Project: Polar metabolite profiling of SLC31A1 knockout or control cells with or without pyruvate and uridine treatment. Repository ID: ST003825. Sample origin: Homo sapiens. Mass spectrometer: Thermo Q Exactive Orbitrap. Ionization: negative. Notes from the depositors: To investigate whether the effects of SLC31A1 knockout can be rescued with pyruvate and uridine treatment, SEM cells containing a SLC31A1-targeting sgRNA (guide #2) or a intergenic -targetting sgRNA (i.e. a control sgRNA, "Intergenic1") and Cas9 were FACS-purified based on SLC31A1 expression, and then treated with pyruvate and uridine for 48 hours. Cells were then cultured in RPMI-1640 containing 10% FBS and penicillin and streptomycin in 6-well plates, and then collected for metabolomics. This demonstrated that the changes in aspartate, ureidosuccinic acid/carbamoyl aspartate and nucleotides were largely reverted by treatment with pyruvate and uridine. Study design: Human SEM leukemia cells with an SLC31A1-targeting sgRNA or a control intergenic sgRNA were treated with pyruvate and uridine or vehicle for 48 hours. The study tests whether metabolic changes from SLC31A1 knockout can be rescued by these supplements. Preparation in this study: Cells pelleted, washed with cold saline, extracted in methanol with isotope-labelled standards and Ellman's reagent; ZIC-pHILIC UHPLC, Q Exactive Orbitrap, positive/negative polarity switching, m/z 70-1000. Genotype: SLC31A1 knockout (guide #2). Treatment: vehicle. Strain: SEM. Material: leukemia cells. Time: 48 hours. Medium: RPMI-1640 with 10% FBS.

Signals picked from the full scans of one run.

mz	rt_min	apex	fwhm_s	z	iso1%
201.997	4.22	1.3e6	6	-	-
78.906	4.22	1.2e6	46	-	-
88.106	4.22	1.1e6	9	-	-
154.047	4.25	1.2e6	7	-	-
289.953	4.27	1.1e6	6	-	-
194.011	4.27	1.5e6	12	-	-
275.013	4.27	1.3e6	9	-	-
88.107	4.27	1.3e6	9	-	-
139.029	4.27	1.1e6	7	-	-
241.974	4.30	1.7e6	5	-	-
76.748	4.30	1.1e6	12	-	-
618.958	4.35	1.6e6	19	-	-
88.107	4.37	1.4e6	9	-	-
422.997	4.37	1.3e6	12	-	-
197.006	4.37	1.2e6	6	-	-
222.982	4.37	1.0e6	7	-	-
139.030	4.40	1.2e6	9	-	-
154.048	4.40	1.1e6	7	-	-
178.987	4.42	1.3e6	16	-	-
273.969	4.44	1.6e6	6	-	-
167.988	4.44	1.5e6	6	-	-
286.971	4.47	1.0e6	5	-	-
255.235	4.49	5.0e5	10	-	-
140.051	4.49	1.3e6	9	-	-
244.008	4.52	1.2e6	5	-	-
259.963	4.57	1.6e6	9	-	-
338.958	4.57	1.4e6	4	-	-
302.015	4.57	1.3e6	35	-	-
310.977	4.59	9.8e5	19	-	-
246.985	4.62	1.3e6	6	-	-
243.989	4.69	1.5e6	62	-	-
150.002	4.72	1.6e6	13	-	-
88.106	4.72	1.5e6	7	-	-
139.030	4.72	1.3e6	6	-	-
307.128	4.72	1.1e6	9	-	-
78.906	4.77	1.4e6	18	-	-
175.982	4.81	1.6e6	7	-	-
88.106	4.81	1.6e6	6	-	-
259.095	4.88	9.3e5	4	-	-
310.978	4.89	1.2e6	6	-	-
199.991	4.89	1.1e6	6	-	-
428.936	4.91	1.0e6	6	-	-
306.842	4.91	1.6e6	7	-	-
246.985	4.94	1.2e6	7	-	-
153.946	4.94	1.2e6	7	-	-
273.961	4.98	1.0e6	19	-	-
228.008	4.99	1.5e6	10	-	-
305.979	5.01	1.3e6	13	-	-
242.005	5.01	1.2e6	6	-	-
307.127	5.03	1.4e6	8	-	-
88.106	5.04	1.3e6	7	-	-
228.997	5.04	1.1e6	9	-	-
206.990	5.06	1.6e6	7	-	-
427.942	5.09	1.1e6	6	-	-
229.962	5.10	1.5e6	18	-	-
147.015	5.11	1.2e6	7	-	-
78.906	5.13	1.4e6	19	-	-
260.094	5.13	1.0e6	10	-	-
395.756	5.13	1.0e6	6	-	-
261.229	5.18	1.0e6	6	-	-
241.974	5.18	1.5e6	12	-	-
167.988	5.18	1.3e6	15	-	-
178.987	5.18	1.2e6	10	-	-
428.935	5.21	9.9e5	13	-	-
307.128	5.25	1.1e6	15	-	-
302.015	5.26	1.2e6	7	-	-
258.027	5.28	1.5e6	16	-	-
147.015	5.28	1.5e6	6	-	-
310.977	5.31	1.2e6	4	-	-
306.842	5.31	9.9e5	6	-	-
235.978	5.31	8.4e5	9	-	-
259.095	5.31	6.5e5	6	-	-
146.007	5.33	9.1e5	10	-	-
201.002	5.36	1.4e6	13	-	-
273.969	5.36	9.9e5	6	-	-
395.914	5.38	1.5e6	6	-	-
138.968	5.38	1.4e6	10	-	-
353.975	5.38	1.1e6	4	-	-
395.927	5.40	9.2e5	6	-	-
87.996	5.43	1.4e6	7	-	-
199.022	5.43	1.2e6	12	-	-
229.962	5.45	6.3e5	13	-	-
255.233	5.46	8.2e5	27	-	-
140.991	5.46	6.9e5	9	-	-
395.191	5.47	7.5e5	7	-	-
277.990	5.50	1.5e6	13	-	-
122.025	5.50	1.1e6	40	-	-
243.986	5.50	5.3e5	14	-	-
618.958	5.53	9.1e5	15	-	-
302.015	5.53	6.5e5	6	-	-
261.962	5.55	3.2e5	6	-	-
126.968	5.55	1.1e6	30	-	-
228.951	5.55	7.3e5	10	-	-
184.023	5.55	6.7e5	15	-	-
395.051	5.57	1.0e6	4	-	-
150.002	5.58	1.5e6	38	-	-
246.023	5.58	9.1e5	15	-	-
176.984	5.58	7.2e5	9	-	-
138.942	5.58	4.9e5	9	-	-
149.998	5.60	9.7e5	31	-	-
